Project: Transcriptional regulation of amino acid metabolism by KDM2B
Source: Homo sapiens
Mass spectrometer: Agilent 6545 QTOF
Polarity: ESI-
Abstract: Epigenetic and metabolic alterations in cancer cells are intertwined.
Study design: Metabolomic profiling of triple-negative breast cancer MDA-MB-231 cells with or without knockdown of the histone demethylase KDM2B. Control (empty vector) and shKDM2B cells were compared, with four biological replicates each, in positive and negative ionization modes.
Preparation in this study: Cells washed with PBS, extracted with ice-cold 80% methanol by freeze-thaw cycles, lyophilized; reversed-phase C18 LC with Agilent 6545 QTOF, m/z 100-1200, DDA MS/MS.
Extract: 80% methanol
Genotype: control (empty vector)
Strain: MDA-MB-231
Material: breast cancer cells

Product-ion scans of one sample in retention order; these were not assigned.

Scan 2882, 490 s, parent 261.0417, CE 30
peak_mz   I
129.0199  26
130.0153  100
131.0124  67
217.0328  16
218.0310  25
243.0305  9
244.0290  9
261.0435  11

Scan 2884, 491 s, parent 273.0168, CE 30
peak_mz   I
59.0125   14
87.0075   16
92.9939   14
114.1234  14
129.0199  19
130.0167  11
169.0076  100
189.0143  39
208.9847  13
213.0757  25
230.9152  12
232.9825  20
255.1218  14

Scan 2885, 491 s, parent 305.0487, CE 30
peak_mz   I
130.0167  11
131.0124  10
173.0273  37
174.0222  100
175.0191  34
181.0085  12
220.9831  11
243.0309  7
244.0258  9
261.0438  11
262.0388  14
286.0414  12
287.0393  41
288.0338  38

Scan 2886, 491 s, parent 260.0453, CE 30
peak_mz   I
128.0235  4
129.0198  59
130.0166  100
131.0122  26
154.9918  7
174.9977  8
216.0387  11
217.0328  30
218.0312  11
242.0356  7
243.0300  11
260.0468  10

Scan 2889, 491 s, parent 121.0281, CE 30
peak_mz   I
54.4910   3
62.4527   3
65.8399   4
72.9113   4
77.3087   4
79.8358   3
85.6420   4
121.0280  100

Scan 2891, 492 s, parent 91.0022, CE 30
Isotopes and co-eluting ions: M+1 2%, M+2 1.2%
peak_mz   I
54.5112   58
57.4457   59
68.6143   58
71.2028   100

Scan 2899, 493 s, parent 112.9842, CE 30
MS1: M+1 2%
peak_mz   I
68.9943   100
112.9837  5

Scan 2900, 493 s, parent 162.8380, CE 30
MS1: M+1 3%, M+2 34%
peak_mz   I
72.9095   2
92.9939   3
118.9908  24
133.1300  2
142.9911  6
162.8381  100

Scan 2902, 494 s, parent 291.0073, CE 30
peak_mz   I
130.0159  22
131.0124  16
145.0285  8
166.9918  16
186.9973  100
188.9970  5
207.0039  30
210.9819  6
218.0312  9
245.0232  6
261.0438  5

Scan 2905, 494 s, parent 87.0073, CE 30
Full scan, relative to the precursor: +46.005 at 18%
peak_mz   I
52.2742   37
57.4895   36
62.4063   37
87.0075   100

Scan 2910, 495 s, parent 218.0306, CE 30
peak_mz   I
68.9943   1
86.0086   3
87.0051   6
112.9839  6
130.0153  1
131.0124  1
154.9458  1
170.9858  1
172.0276  1
173.0250  3
198.9825  1
200.0195  2
201.0160  1
218.0311  100

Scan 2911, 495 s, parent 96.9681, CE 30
peak_mz   I
78.9575   100
79.9559   5

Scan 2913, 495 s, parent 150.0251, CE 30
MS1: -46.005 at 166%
peak_mz   I
104.0197  60
105.0159  100
107.0487  5
117.8879  4
130.9924  13

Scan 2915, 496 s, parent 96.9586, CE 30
peak_mz   I
78.9575   74
79.9557   3
96.9584   100

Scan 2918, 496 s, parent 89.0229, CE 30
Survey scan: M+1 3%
peak_mz   I
59.0125   4
71.0123   5
81.3482   4
89.0226   100

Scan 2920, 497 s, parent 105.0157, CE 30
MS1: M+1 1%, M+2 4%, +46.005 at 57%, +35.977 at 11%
peak_mz   I
52.8889   52
53.0718   52
69.8961   57
71.5638   56
72.0358   100

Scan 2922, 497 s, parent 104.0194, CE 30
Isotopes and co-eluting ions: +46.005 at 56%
peak_mz   I
59.0035   77
62.8988   81
68.0272   100
72.0643   85

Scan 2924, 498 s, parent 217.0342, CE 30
peak_mz   I
68.9943   1
86.0086   6
87.0050   6
112.9837  4
130.0153  1
131.0124  2
144.0314  1
152.9960  3
172.0276  2
176.9949  1
197.0033  2
199.0224  2
200.0195  4
217.0330  100

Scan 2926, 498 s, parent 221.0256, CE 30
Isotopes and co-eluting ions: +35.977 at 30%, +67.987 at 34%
peak_mz   I
92.9939   16
103.9191  12
133.0644  10
137.0020  17
154.9916  13
160.9836  10
174.0246  38
175.0190  100
176.0185  12
177.0553  17
180.9900  25
185.8743  26
200.9971  10
221.0267  34

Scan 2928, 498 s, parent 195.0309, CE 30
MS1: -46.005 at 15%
peak_mz   I
61.0087   6
89.0042   17
92.9276   7
116.9982  11
130.9909  100
148.9841  11
149.9826  5
151.0387  6
154.9916  18
160.8404  16
174.9996  13
177.0151  6
181.0010  24
190.9991  6

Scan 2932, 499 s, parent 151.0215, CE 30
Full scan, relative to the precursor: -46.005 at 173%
peak_mz   I
72.0962   4
104.0197  19
105.0159  100
130.9924  13

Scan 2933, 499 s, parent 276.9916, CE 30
peak_mz   I
128.9949  5
130.0154  27
131.0124  100
144.0315  14
145.0284  43
146.0109  10
147.0067  7
192.9876  85
212.9961  10
232.0476  12
233.0425  18
258.0416  4

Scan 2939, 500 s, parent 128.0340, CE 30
peak_mz   I
59.0275   25
70.7012   100
75.3438   25
85.0877   27
85.5181   27
86.4536   30
98.5804   26
116.5601  27
128.0345  85

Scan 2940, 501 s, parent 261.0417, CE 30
peak_mz   I
129.0199  29
130.0153  100
131.0123  60
217.0329  17
218.0309  27
243.0304  10
244.0256  9
261.0434  11

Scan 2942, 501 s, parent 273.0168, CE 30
peak_mz   I
59.0125   22
92.9947   15
112.9838  10
129.0199  10
130.0153  11
169.0074  100
189.0143  25
192.9900  15
209.0220  17
213.0757  22
229.0165  12
229.8835  12
232.9859  21
255.1257  19

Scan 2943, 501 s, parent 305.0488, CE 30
peak_mz   I
130.0167  12
131.0124  15
173.0271  39
174.0243  100
175.0195  50
181.0085  12
201.0133  9
220.9831  14
243.0309  10
244.0258  12
261.0438  14
262.0388  12
287.0393  46
288.0327  38

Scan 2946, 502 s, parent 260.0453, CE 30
peak_mz   I
128.0235  5
129.0199  60
130.0154  100
131.0124  28
154.9915  7
174.9974  7
216.0388  10
217.0330  27
218.0314  10
242.0346  6
243.0307  10
260.0476  10

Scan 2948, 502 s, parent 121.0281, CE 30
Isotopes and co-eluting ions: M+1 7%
peak_mz   I
56.2597   4
57.6249   3
60.5360   4
66.5309   3
72.4874   5
72.7315   3
83.1947   3
94.9561   3
103.1507  3
121.0282  100

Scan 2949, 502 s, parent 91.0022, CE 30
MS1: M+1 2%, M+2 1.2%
peak_mz   I
50.1848   28
59.3498   32
71.0305   100

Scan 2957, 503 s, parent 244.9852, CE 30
peak_mz   I
87.0075   4
115.0191  5
180.9878  100
204.9907  12
224.9969  12

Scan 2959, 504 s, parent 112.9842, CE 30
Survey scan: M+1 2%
peak_mz   I
68.9944   100
112.9842  5

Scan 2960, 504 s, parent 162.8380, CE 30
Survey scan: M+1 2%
peak_mz   I
81.9866   2
92.9939   4
118.9907  32
125.0774  2
142.9911  4
162.8381  100

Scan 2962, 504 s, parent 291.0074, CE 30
peak_mz   I
129.0199  5
130.0156  21
131.0124  14
166.9918  13
186.9971  100
207.0047  34
210.9819  6
217.0360  7
227.0114  9
230.9884  5
252.0424  4

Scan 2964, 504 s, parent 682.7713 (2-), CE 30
peak_mz   I
96.0076   59
113.0341  41
114.0183  32
131.0454  62
179.0813  53
227.0508  36
255.1103  100
438.1796  16
455.2082  91
456.2135  17
483.1660  22
552.2321  19
569.2470  39
684.2742  63

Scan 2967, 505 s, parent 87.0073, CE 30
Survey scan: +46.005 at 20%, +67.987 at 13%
peak_mz   I
52.7557   42
69.1604   44
71.2633   94
72.4002   44
87.0075   100

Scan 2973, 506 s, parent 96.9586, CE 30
peak_mz   I
78.9575   78
96.9584   100

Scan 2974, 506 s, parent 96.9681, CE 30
peak_mz   I
78.9574   100
79.9558   6

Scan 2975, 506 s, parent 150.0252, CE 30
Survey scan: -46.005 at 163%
peak_mz   I
72.9101   5
104.0196  48
105.0159  100
130.0167  6
131.0124  8

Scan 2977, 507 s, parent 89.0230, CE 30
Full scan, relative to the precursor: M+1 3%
peak_mz   I
59.0125   6
60.9916   4
71.0123   4
89.0233   100

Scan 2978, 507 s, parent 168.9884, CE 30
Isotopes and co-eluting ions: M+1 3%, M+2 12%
peak_mz   I
72.9107   6
125.0959  5
148.9841  5
168.9888  100

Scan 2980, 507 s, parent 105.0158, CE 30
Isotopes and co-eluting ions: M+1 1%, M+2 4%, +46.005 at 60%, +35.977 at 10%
peak_mz   I
72.0370   100
76.2040   65

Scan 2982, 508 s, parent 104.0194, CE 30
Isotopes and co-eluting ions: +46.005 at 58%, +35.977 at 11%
peak_mz   I
53.5414   46
59.0121   46
59.6580   48
62.6201   52
72.0625   100
80.1718   51

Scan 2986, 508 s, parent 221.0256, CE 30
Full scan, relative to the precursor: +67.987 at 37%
peak_mz   I
89.0042   10
103.9181  10
113.0008  12
137.0005  17
160.9856  12
174.0222  32
175.0194  100
176.0207  12
177.0553  15
177.8445  11
180.9900  19
184.8761  10
185.8748  43
200.9971  12

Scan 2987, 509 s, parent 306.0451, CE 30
peak_mz   I
130.0153  11
131.0125  18
173.0271  11
174.0222  85
175.0194  100
220.9831  6
244.0258  10
245.0232  5
262.0385  18
263.0353  6
287.0400  22
288.0338  58
289.0327  19
306.0432  5

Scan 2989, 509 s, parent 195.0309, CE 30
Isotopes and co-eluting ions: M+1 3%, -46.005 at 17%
peak_mz   I
61.0087   7
89.0034   14
92.9276   5
116.9982  7
130.9910  100
133.0091  5
148.9824  11
154.9916  17
160.8404  11
174.9996  13
177.0173  5
190.9991  8
193.0154  7

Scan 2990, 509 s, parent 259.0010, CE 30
peak_mz   I
72.9125   7
128.0235  18
129.0198  100
130.0166  77
131.0124  11
146.9373  26
154.9913  50
174.9973  92
195.0049  29
198.9825  9
215.0392  6
216.0379  26
217.0330  23
242.0350  20

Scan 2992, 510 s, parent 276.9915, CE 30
peak_mz   I
130.0152  21
131.0122  76
144.0315  10
145.0283  32
146.0109  8
192.9872  100
193.9907  5
212.9961  8
232.0476  7
233.0431  15
244.0294  4
259.0392  5

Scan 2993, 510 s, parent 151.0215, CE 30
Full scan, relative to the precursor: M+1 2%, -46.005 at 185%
peak_mz   I
104.0197  18
105.0159  100
107.0487  4
122.9502  5
130.9910  13

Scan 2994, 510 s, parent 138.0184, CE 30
peak_mz   I
54.6225   11
94.4700   12
105.4346  12
108.0196  19
110.3042  13
124.6710  9
138.0192  100

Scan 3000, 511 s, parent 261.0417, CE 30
peak_mz   I
129.0199  27
130.0153  100
131.0123  66
217.0329  17
218.0310  27
219.0274  4
243.0306  9
244.0257  10
261.0436  11

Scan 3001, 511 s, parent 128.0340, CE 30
peak_mz   I
60.4860   26
70.2438   26
72.2742   29
103.8879  30
128.0345  100

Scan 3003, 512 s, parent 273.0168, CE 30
peak_mz   I
59.0125   20
87.0075   18
129.0199  21
130.0153  16
149.0014  12
169.0074  100
185.1195  16
189.0143  25
192.9900  15
208.9847  20
213.0757  17
229.1086  13
232.9859  21
255.1257  38

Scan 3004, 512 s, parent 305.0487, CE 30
peak_mz   I
130.0154  16
131.0124  11
154.9916  7
173.0271  40
174.0244  100
175.0190  47
181.0083  15
201.0133  7
220.9831  10
244.0258  8
261.0398  11
262.0388  10
287.0395  46
288.0337  36

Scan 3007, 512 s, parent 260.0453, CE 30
peak_mz   I
128.0237  6
129.0199  62
130.0154  100
131.0124  26
154.9915  5
174.9977  7
216.0385  11
217.0331  29
218.0312  10
242.0359  8
243.0312  13
260.0463  8

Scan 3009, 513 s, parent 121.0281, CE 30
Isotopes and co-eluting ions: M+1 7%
peak_mz   I
60.7097   3
63.7993   4
69.6446   3
94.3343   3
104.9639  3
105.5981  4
121.0281  100

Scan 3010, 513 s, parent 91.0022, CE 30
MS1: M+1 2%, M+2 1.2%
peak_mz   I
56.0279   92
58.0505   89
61.0309   86
68.0017   90
71.1032   93
72.9125   100
76.8741   96
77.9601   87

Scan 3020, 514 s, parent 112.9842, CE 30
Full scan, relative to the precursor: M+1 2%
peak_mz   I
68.9943   100
112.9835  7

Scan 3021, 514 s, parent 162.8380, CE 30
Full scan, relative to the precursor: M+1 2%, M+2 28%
peak_mz   I
68.9492   2
92.9939   2
118.9907  26
131.0124  2
142.9911  5
162.8381  100

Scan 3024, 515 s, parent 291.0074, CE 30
peak_mz   I
129.0199  9
130.0167  14
131.0124  17
145.0285  7
166.9918  17
182.9880  6
186.9970  100
202.9930  7
207.0049  42
210.9819  6
217.0330  6
218.0311  9
227.0114  8
230.9884  7

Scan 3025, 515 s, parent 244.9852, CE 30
peak_mz   I
115.0191  9
180.9876  100
204.9885  13
224.9973  11

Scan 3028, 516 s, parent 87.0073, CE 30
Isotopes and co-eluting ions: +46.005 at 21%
peak_mz   I
77.3139   39
87.0075   100

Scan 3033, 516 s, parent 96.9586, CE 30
peak_mz   I
78.9574   68
79.9556   4
96.9584   100

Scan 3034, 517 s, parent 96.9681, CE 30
peak_mz   I
78.9575   100
79.9557   5

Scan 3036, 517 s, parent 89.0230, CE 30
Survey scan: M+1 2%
peak_mz   I
50.2980   4
55.3261   4
59.0125   5
60.9916   4
72.1200   8
89.0232   100

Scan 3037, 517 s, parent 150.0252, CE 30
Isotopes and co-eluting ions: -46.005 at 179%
peak_mz   I
104.0195  59
105.0158  100
130.0153  7
130.9924  16

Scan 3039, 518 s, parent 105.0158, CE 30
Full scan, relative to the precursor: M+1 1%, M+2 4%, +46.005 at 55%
peak_mz   I
56.2858   58
70.5728   57
71.7410   100
76.5580   62
96.3294   59
97.6137   64

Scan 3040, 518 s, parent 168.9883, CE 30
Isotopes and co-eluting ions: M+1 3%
peak_mz   I
50.9515   5
63.0857   5
72.9095   7
128.9935  9
136.9184  5
149.0014  8
168.9888  100

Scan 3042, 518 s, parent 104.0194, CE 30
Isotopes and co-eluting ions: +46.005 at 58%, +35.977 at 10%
peak_mz   I
52.1157   80
54.8792   79
72.0643   100
91.4492   75
94.8666   83
99.3621   81

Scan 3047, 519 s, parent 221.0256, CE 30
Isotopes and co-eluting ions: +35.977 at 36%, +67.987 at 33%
peak_mz   I
89.0034   14
92.9947   11
103.9191  13
137.0005  17
154.9916  14
157.0059  9
160.9836  13
174.0225  31
175.0192  100
176.0185  15
180.9900  18
184.8761  8
185.8743  24
200.9971  15

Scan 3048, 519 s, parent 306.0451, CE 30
peak_mz   I
130.0167  14
131.0122  17
173.0271  14
174.0242  100
175.0193  93
181.0062  6
220.9831  7
244.0294  8
245.0232  7
262.0395  20
263.0353  10
287.0390  27
288.0335  69
289.0338  21

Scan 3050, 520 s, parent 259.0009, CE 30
peak_mz   I
102.9463  6
128.0235  19
129.0199  100
130.0167  83
131.0124  6
146.9374  21
154.9915  43
174.9973  94
195.0044  21
198.9798  11
216.0387  19
217.0330  18
238.9959  7
242.0350  16

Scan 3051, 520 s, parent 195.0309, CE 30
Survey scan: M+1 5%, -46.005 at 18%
peak_mz   I
61.0087   8
89.0034   15
92.9276   5
104.0357  5
107.0487  5
116.9994  7
123.9873  5
130.9911  100
148.9824  7
154.9916  15
160.8404  11
174.9974  13
193.0154  5
195.0302  13

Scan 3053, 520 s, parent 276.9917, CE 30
peak_mz   I
130.0152  21
131.0123  61
144.0315  10
145.0284  35
146.0109  5
192.9899  100
193.9933  4
212.9961  5
232.0476  9
233.0435  12

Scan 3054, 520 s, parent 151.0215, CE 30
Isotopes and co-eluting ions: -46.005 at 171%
peak_mz   I
104.0196  21
105.0160  100
130.9924  10

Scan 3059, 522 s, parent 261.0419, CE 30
peak_mz   I
129.0199  27
130.0153  100
131.0123  65
217.0328  18
218.0310  25
243.0306  9
244.0261  8
261.0397  11

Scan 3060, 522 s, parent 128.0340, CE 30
peak_mz   I
51.5944   24
66.9201   23
69.6650   32
70.9052   54
118.6602  23
128.0345  100

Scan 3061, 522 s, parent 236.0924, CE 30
peak_mz   I
88.0390   100
102.9998  11
103.9191  8
147.0441  16
152.9960  7
164.0710  5
197.0033  4
214.9943  5
218.0311  5
219.0270  6
236.0929  61

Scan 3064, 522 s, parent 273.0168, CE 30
peak_mz   I
57.0329   13
59.0125   30
92.9939   12
129.0199  12
130.0153  14
169.0074  100
180.9877  13
189.0143  35
192.9925  24
208.9847  15
228.8851  12
229.0132  13
232.9825  21
252.9901  17

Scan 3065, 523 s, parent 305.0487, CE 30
peak_mz   I
130.0167  15
131.0124  12
154.9916  14
173.0268  46
174.0242  100
175.0189  51
181.0060  16
201.0133  12
220.9838  20
244.0294  10
261.0438  12
262.0379  17
287.0396  62
288.0341  43

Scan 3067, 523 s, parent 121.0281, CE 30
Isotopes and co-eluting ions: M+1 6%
peak_mz   I
70.7096   12
111.6247  3
121.0281  100

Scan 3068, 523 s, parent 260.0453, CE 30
peak_mz   I
128.0235  5
129.0199  59
130.0167  100
131.0123  28
154.9921  6
174.9973  9
216.0396  8
217.0326  28
218.0310  9
242.0344  8
243.0311  15
260.0462  11

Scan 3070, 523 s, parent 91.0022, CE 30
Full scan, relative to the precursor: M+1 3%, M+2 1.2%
peak_mz   I
51.9647   37
53.5730   39
59.4370   38
67.2438   39
71.2393   100
76.1529   36
81.8277   40

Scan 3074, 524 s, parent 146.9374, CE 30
peak_mz   I
87.0075   64
87.9238   74
102.9473  100

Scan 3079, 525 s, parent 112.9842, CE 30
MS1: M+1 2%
peak_mz   I
68.9944   100
112.9838  5

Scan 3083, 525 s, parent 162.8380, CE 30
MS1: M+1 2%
peak_mz   I
72.9137   2
92.9939   4
118.9906  18
134.8601  2
142.9911  5
162.8381  100

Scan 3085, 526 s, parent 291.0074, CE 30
peak_mz   I
130.0163  15
131.0124  15
145.0285  7
166.9918  15
182.9856  4
186.9970  100
202.9930  5
207.0041  46
210.9819  9
218.0311  5
227.0114  12
230.9884  10
244.0294  5
245.0232  5

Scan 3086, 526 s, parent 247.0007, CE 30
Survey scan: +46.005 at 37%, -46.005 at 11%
peak_mz   I
68.9943   8
92.9939   11
94.9938   26
113.0006  34
115.0189  30
130.0167  12
173.0271  11
174.0215  20
176.9972  100
201.0214  18
202.0172  23
206.9875  8
217.0323  30
218.0305  32

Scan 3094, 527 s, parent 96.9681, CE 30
peak_mz   I
78.9574   100
79.9557   6

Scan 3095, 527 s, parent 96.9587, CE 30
peak_mz   I
78.9575   71
79.9558   5
96.9584   100

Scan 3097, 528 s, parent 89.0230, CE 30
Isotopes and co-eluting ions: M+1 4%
peak_mz   I
53.0169   3
60.9916   5
66.0211   4
71.0123   4
87.0075   5
89.0233   100

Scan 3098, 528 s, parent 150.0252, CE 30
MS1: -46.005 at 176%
peak_mz   I
72.9107   5
104.0195  54
105.0158  100
117.1340  4
130.0167  5
130.9924  15
